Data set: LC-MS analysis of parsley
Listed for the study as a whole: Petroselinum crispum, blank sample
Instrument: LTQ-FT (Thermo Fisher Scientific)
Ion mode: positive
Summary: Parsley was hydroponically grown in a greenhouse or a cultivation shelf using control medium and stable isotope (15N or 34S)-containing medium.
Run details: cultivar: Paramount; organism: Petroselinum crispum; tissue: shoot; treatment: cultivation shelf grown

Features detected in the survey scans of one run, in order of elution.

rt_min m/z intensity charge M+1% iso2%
10.73 946.566 6.3e4 1 55 -
10.73 882.574 5.3e4 - - -
10.73 1016.551 5.3e4 - - -
10.73 1014.553 5.2e4 - - -
10.73 798.612 5.1e4 - - -
10.73 546.728 4.9e4 - - -
10.73 1030.529 4.6e4 1 73 -
10.73 680.705 4.6e4 - - -
10.73 528.756 4.4e4 - - -
10.73 596.743 4.3e4 - - -
10.76 962.540 1.5e5 - - -
10.76 694.681 1.4e5 1 30 61
10.76 292.845 1.3e5 - - -
10.76 762.668 1.3e5 - - -
10.76 678.707 1.2e5 - - -
10.76 964.538 1.1e5 1 22 37
10.76 594.745 9.8e4 - - -
10.76 846.630 9.4e4 1 30 75
10.76 778.642 9.4e4 1 32 93
10.76 614.287 9.0e4 - - -
10.76 948.564 7.1e4 1 42 26
10.76 1032.526 6.8e4 - - -
10.76 1046.501 6.6e4 1 32 83
10.76 426.822 6.4e4 - - -
10.76 714.651 6.4e4 - - -
10.76 669.673 5.8e4 1 56 -
10.76 668.674 4.9e4 - - -
10.76 358.835 4.8e4 - - -
10.76 753.635 4.7e4 1 61 -
10.76 1132.461 4.4e4 - - -
10.76 630.689 4.3e4 - - -
10.76 342.861 4.2e4 - - -
10.76 662.733 4.2e4 - - -
10.76 737.661 4.1e4 - - -
10.76 736.661 4.0e4 - - -
10.76 512.782 3.9e4 - - -
10.76 745.647 3.9e4 1 45 -
10.78 206.885 6.3e4 - - -
10.81 968.496 8.3e4 - - -
10.81 970.494 7.5e4 - - -
10.81 768.625 5.8e4 - - -
10.81 1052.458 5.7e4 - - -
10.81 1054.456 5.6e4 - - -
10.81 852.587 5.3e4 - - -
10.81 786.596 5.0e4 - - -
10.81 784.598 4.5e4 - - -
10.81 936.549 4.1e4 - - -
10.81 870.558 4.1e4 - - -
10.83 800.573 1.5e5 1 20 82
10.83 884.534 1.2e5 1 21 89
10.83 616.675 7.8e4 - - -
10.83 684.663 6.7e4 - - -
10.83 600.702 6.5e4 - - -
10.83 702.635 4.8e4 - - -
10.83 868.560 4.4e4 - - -
10.83 854.584 4.4e4 - - -
10.83 810.523 4.1e4 - - -
10.83 954.521 4.1e4 - - -
10.83 348.817 4.1e4 - - -
10.83 686.661 3.9e4 - - -
10.85 808.527 1.3e5 - - -
10.85 466.725 1.2e5 - - -
10.85 532.714 8.1e4 - - -
10.85 976.450 7.0e4 - - -
10.85 706.594 6.9e4 - - -
10.85 678.608 5.5e4 1 46 -
10.85 858.544 4.7e4 - - -
10.85 636.627 4.2e4 - - -
10.85 894.485 4.1e4 - - -
10.85 618.673 4.1e4 - - -
10.85 637.625 4.0e4 - - -
10.88 806.529 1.4e5 - - -
10.88 614.291 1.2e5 - - -
10.88 890.491 1.2e5 - - -
10.88 552.865 9.6e4 - - -
10.88 691.074 9.3e4 - - -
10.88 892.488 9.2e4 - - -
10.88 212.841 7.6e4 - - -
10.88 502.603 6.5e4 - - -
10.88 789.794 5.9e4 - - -
10.88 974.452 5.8e4 - - -
10.88 790.555 5.5e4 1 34 62
10.88 860.541 4.3e4 - - -
10.88 394.904 3.9e4 - - -
10.90 382.763 1.1e5 - - -
10.90 606.658 6.3e4 - - -
10.90 980.408 4.9e4 - - -
10.90 594.646 4.9e4 - - -
10.90 692.617 4.4e4 - - -
10.90 880.473 4.3e4 1 42 -
10.90 642.601 4.3e4 - - -
10.90 726.562 4.1e4 - - -
10.92 556.643 1.3e5 - - -
10.92 728.523 9.6e4 1 27 74
10.92 298.802 8.7e4 - - -
10.92 898.445 7.9e4 - - -
10.92 690.620 6.7e4 - - -
10.92 896.447 6.3e4 - - -
10.92 364.791 6.0e4 - - -
10.92 982.407 5.7e4 - - -
10.92 502.625 5.4e4 - - -
10.92 597.624 4.6e4 - - -
10.92 596.624 4.5e4 - - -
10.92 684.563 4.3e4 - - -
10.94 640.604 1.3e5 - - -
10.94 606.606 1.1e5 - - -
10.94 614.316 1.0e5 - - -
10.94 812.485 9.4e4 1 24 93
10.94 552.886 8.4e4 - - -
10.94 644.563 6.9e4 - - -
10.94 434.725 6.3e4 - - -
10.94 696.576 5.2e4 - - -
10.94 646.560 4.8e4 - - -
10.94 734.480 4.7e4 - - -
10.94 736.478 4.5e4 - - -
10.94 780.537 4.5e4 - - -
10.94 765.545 4.3e4 1 63 -
10.94 798.508 4.1e4 - - -
10.97 472.681 9.2e4 - - -
10.97 386.721 9.1e4 - - -
10.97 622.632 8.5e4 1 33 66
10.97 690.568 8.3e4 - - -
10.97 538.670 7.8e4 - - -
10.97 608.604 5.8e4 - - -
10.97 516.688 5.8e4 - - -
10.97 692.565 5.7e4 - - -
10.97 1382.128 5.6e4 - - -
10.97 522.696 5.2e4 - - -
10.97 1105.718 5.1e4 - - -
10.97 394.911 4.8e4 - - -
10.97 348.765 4.8e4 - - -
10.97 864.499 4.7e4 - - -
10.97 796.511 4.6e4 - - -
10.97 628.588 4.4e4 - - -
10.97 712.550 4.4e4 - - -
10.97 818.442 4.3e4 - - -
10.97 368.584 4.2e4 - - -
10.99 614.301 1.2e5 - - -
10.99 502.612 7.5e4 - - -
10.99 708.590 6.3e4 - - -
10.99 532.714 6.0e4 - - -
10.99 774.581 5.7e4 - - -
10.99 540.668 3.9e4 - - -
11.01 448.752 5.7e4 - - -
11.01 432.779 5.2e4 - - -
11.03 802.571 1.3e5 - - -
11.03 634.647 1.2e5 - - -
11.03 700.637 8.6e4 - - -
11.03 516.740 6.4e4 - - -
11.03 684.663 6.1e4 - - -
11.03 502.640 5.7e4 - - -
11.03 868.561 5.4e4 - - -
11.03 852.587 4.6e4 - - -
11.06 614.325 1.2e5 - - -
11.06 886.532 1.1e5 - - -
11.06 691.113 1.0e5 - - -
11.06 968.496 7.5e4 - - -
11.06 1138.419 4.8e4 - - -
11.06 1136.419 4.7e4 - - -
11.08 394.927 4.7e4 - - -
11.08 425.303 4.0e4 - - -
11.08 410.986 3.9e4 - - -
11.11 680.931 4.7e4 - - -
11.11 662.870 4.3e4 - - -
11.11 746.832 4.3e4 - - -
11.11 336.949 3.9e4 - - -
11.13 862.604 1.1e5 1 50 100
11.13 504.872 6.5e4 - - -
11.13 745.647 6.3e4 - - -
11.13 274.873 5.2e4 - - -
11.13 368.596 5.2e4 - - -
11.13 420.910 5.1e4 - - -
11.13 585.711 5.0e4 - - -
11.13 626.789 5.0e4 - - -
11.13 880.672 4.8e4 - - -
11.13 672.795 4.2e4 - - -
11.13 653.698 4.2e4 - - -
11.15 442.796 9.6e4 - - -
11.15 794.712 9.0e4 - - -
11.15 680.705 7.7e4 - - -
11.15 882.573 7.5e4 - - -
11.15 668.674 7.2e4 - - -
11.15 962.636 7.0e4 - - -
11.15 737.660 6.7e4 1 50 -
11.15 342.861 6.6e4 - - -
11.15 368.592 6.1e4 - - -
11.15 753.634 5.9e4 1 75 -
11.15 878.672 5.8e4 - - -
11.15 528.756 5.8e4 - - -
11.15 425.297 5.6e4 - - -
11.15 1030.528 5.2e4 - - -
11.15 702.667 4.7e4 - - -
11.15 736.660 4.5e4 - - -
11.15 459.774 4.4e4 - - -
11.15 796.710 4.4e4 - - -
11.15 652.700 4.0e4 - - -
11.15 258.899 4.0e4 - - -
11.15 922.556 3.9e4 - - -
11.17 762.668 1.4e5 - - -
11.17 526.758 1.3e5 - - -
11.17 846.630 1.2e5 - - -
11.17 930.593 1.1e5 1 26 84
11.17 1046.501 1.1e5 - - -
11.17 669.672 8.9e4 1 59 29
11.17 542.828 8.1e4 - - -
11.17 752.636 7.3e4 - - -
11.17 946.565 7.2e4 - - -
11.17 1014.553 7.1e4 - - -
11.17 710.751 7.0e4 - - -
11.17 948.563 6.7e4 - - -
11.17 1032.526 6.5e4 - - -
11.17 1132.461 6.3e4 - - -
11.17 1016.552 6.0e4 - - -
11.17 368.587 5.6e4 - - -
11.17 964.635 5.3e4 - - -
11.17 821.623 5.3e4 - - -
11.17 1130.463 5.2e4 - - -
11.17 1100.513 5.2e4 - - -
11.17 1046.598 5.1e4 - - -
11.17 830.605 4.5e4 - - -
11.17 661.685 4.4e4 - - -
11.17 1116.487 3.9e4 - - -
11.17 428.820 3.9e4 - - -
11.20 778.642 1.3e5 1 52 -
11.20 848.628 9.7e4 - - -
11.20 764.666 7.9e4 - - -
11.20 836.598 7.4e4 - - -
11.20 798.613 7.4e4 - - -
11.20 358.835 7.0e4 - - -
11.20 394.914 6.2e4 - - -
11.20 542.719 4.7e4 - - -
11.20 838.595 4.7e4 - - -
11.20 830.656 4.4e4 - - -
11.20 998.580 4.2e4 - - -
11.20 1050.500 3.9e4 - - -
11.22 552.871 1.2e5 - - -
11.22 502.611 8.6e4 - - -
11.22 840.575 5.8e4 - - -
11.22 460.729 5.3e4 - - -
11.22 1006.514 4.4e4 - - -
11.24 691.074 1.3e5 - - -
11.24 552.857 7.3e4 - - -
11.24 394.908 6.9e4 - - -
11.24 502.600 5.5e4 - - -
11.24 713.636 5.3e4 - - -
11.24 866.585 4.5e4 - - -
11.24 296.812 3.9e4 - - -
11.26 634.657 1.2e5 - - -
11.26 789.810 1.0e5 - - -
11.26 870.565 5.3e4 - - -
11.26 512.739 4.1e4 - - -
11.26 743.627 3.9e4 - - -
11.29 510.741 9.4e4 - - -
11.29 394.922 8.0e4 - - -
11.29 648.673 6.4e4 - - -
11.29 394.790 6.3e4 - - -
11.29 1022.474 6.2e4 - - -
11.29 460.740 6.2e4 - - -
11.29 432.788 5.6e4 - - -
11.29 841.125 5.3e4 - - -
11.29 426.780 5.3e4 - - -
11.29 756.613 5.2e4 - - -
11.29 938.511 4.8e4 - - -
11.29 659.643 4.6e4 - - -
11.29 448.762 4.5e4 - - -
11.29 212.851 3.9e4 - - -
11.29 858.564 3.9e4 - - -
11.31 596.701 1.4e5 - - -
11.31 770.590 1.3e5 - - -
11.31 686.628 1.3e5 - - -
11.31 548.697 1.2e5 - - -
11.31 516.708 1.1e5 - - -
11.31 382.773 1.1e5 - - -
11.31 296.813 1.0e5 - - -
11.31 614.341 1.0e5 - - -
11.31 691.132 9.2e4 - - -
11.31 432.746 9.0e4 - - -
11.31 890.511 8.9e4 1 41 83
11.31 852.555 8.7e4 - - -
11.31 212.852 8.7e4 - - -
11.31 820.563 8.3e4 - - -
11.31 806.549 7.8e4 - - -
11.31 600.669 7.5e4 - - -
11.31 616.685 7.3e4 - - -
11.31 936.514 7.3e4 - - -
11.31 808.546 6.4e4 - - -
11.31 854.552 6.2e4 - - -
11.31 858.521 6.0e4 - - -
11.31 686.671 5.9e4 - - -
11.31 562.713 5.4e4 - - -
11.31 736.600 5.4e4 - - -
11.31 1020.477 5.3e4 - - -
11.31 674.640 5.2e4 - - -
11.31 518.706 5.1e4 - - -
11.31 974.471 5.1e4 - - -
11.31 652.683 5.0e4 - - -
11.31 690.639 4.5e4 - - -
11.31 928.522 4.5e4 - - -
11.31 804.577 4.5e4 - - -
11.31 822.562 4.4e4 - - -
11.31 803.565 4.2e4 - - -
11.31 258.856 4.0e4 - - -
11.31 602.709 4.0e4 - - -
11.31 942.525 3.9e4 - - -
11.33 680.663 1.1e5 - - -
11.33 502.635 1.1e5 - - -
11.33 789.838 9.8e4 - - -
11.33 700.647 8.7e4 - - -
11.33 550.695 8.6e4 - - -
11.33 675.639 8.4e4 - - -
11.33 684.673 8.4e4 - - -
11.33 868.570 7.7e4 - - -
11.33 368.603 6.4e4 - - -
11.33 888.540 6.0e4 - - -
11.33 344.817 5.6e4 - - -
11.33 846.586 5.3e4 - - -
11.33 759.599 4.8e4 - - -
11.33 854.595 4.5e4 - - -
11.33 757.615 4.3e4 - - -
11.36 466.734 1.3e5 - - -
11.36 600.711 1.0e5 - - -
11.36 768.634 8.6e4 - - -
11.36 394.934 8.0e4 - - -
11.36 516.750 7.6e4 - - -
11.36 798.596 7.4e4 1 57 -
11.36 784.608 7.4e4 - - -
11.36 921.479 7.0e4 - - -
11.36 852.596 6.9e4 - - -
11.36 870.568 6.4e4 - - -
11.36 1136.429 6.1e4 - - -
11.36 952.528 6.1e4 - - -
11.36 762.625 5.8e4 - - -
11.36 938.555 5.6e4 - - -
11.36 936.558 5.5e4 - - -
11.36 770.632 5.3e4 - - -
11.36 844.560 5.2e4 - - -
11.36 764.624 4.9e4 - - -
11.36 702.645 4.4e4 - - -
11.36 756.618 4.4e4 - - -
11.36 1022.514 4.0e4 - - -
11.38 968.506 1.3e5 - - -
11.38 1054.465 1.1e5 - - -
11.38 1052.467 1.0e5 - - -
11.38 629.676 9.7e4 - - -
11.38 630.675 8.1e4 - - -
11.38 1138.426 7.0e4 - - -
11.38 972.503 5.7e4 - - -
11.38 672.657 5.6e4 - - -
11.38 845.079 5.5e4 - - -
11.38 954.529 5.3e4 - - -
11.38 528.756 5.3e4 - - -
11.38 824.604 4.2e4 - - -
11.38 480.813 4.0e4 - - -
11.38 1038.493 4.0e4 - - -
11.40 552.883 1.1e5 - - -
11.40 671.657 6.9e4 - - -
11.40 789.822 5.7e4 - - -
11.40 1129.409 5.3e4 - - -
11.40 715.635 4.7e4 - - -
11.40 1116.489 3.9e4 - - -
11.42 789.803 1.1e5 - - -
11.42 394.911 8.0e4 - - -
11.42 948.564 7.0e4 - - -
11.42 1098.514 6.2e4 - - -
11.42 1030.529 5.7e4 - - -
11.42 274.873 5.4e4 - - -
11.42 871.588 4.5e4 - - -
11.42 737.660 4.5e4 - - -
11.42 662.732 4.1e4 - - -
11.45 206.885 1.4e5 - - -
11.45 502.606 1.3e5 - - -
11.45 526.758 1.3e5 - - -
11.45 426.822 1.1e5 - - -
11.45 780.639 8.8e4 - - -
11.45 534.700 7.6e4 - - -
11.45 364.779 5.7e4 - - -
11.45 559.885 4.3e4 - - -
11.45 208.883 4.2e4 - - -
11.45 1122.683 4.0e4 - - -
11.47 862.604 1.2e5 - - -
11.47 786.585 1.0e5 - - -
11.47 614.280 8.5e4 - - -
11.47 954.508 8.3e4 - - -
11.47 952.511 8.2e4 - - -
11.47 784.586 7.7e4 - - -
11.47 797.613 6.5e4 - - -
11.47 1004.523 4.9e4 - - -
11.47 956.506 4.4e4 - - -
11.49 932.590 1.2e5 - - -
11.49 618.662 1.2e5 - - -
11.49 532.703 1.2e5 - - -
11.49 696.678 1.2e5 - - -
11.49 612.647 1.1e5 - - -
11.49 700.626 1.1e5 - - -
11.49 870.546 1.1e5 - - -
11.49 1014.553 9.8e4 - - -
11.49 448.741 8.2e4 - - -
11.49 1353.999 7.7e4 - - -
11.49 713.652 6.1e4 - - -
11.49 788.582 4.9e4 - - -
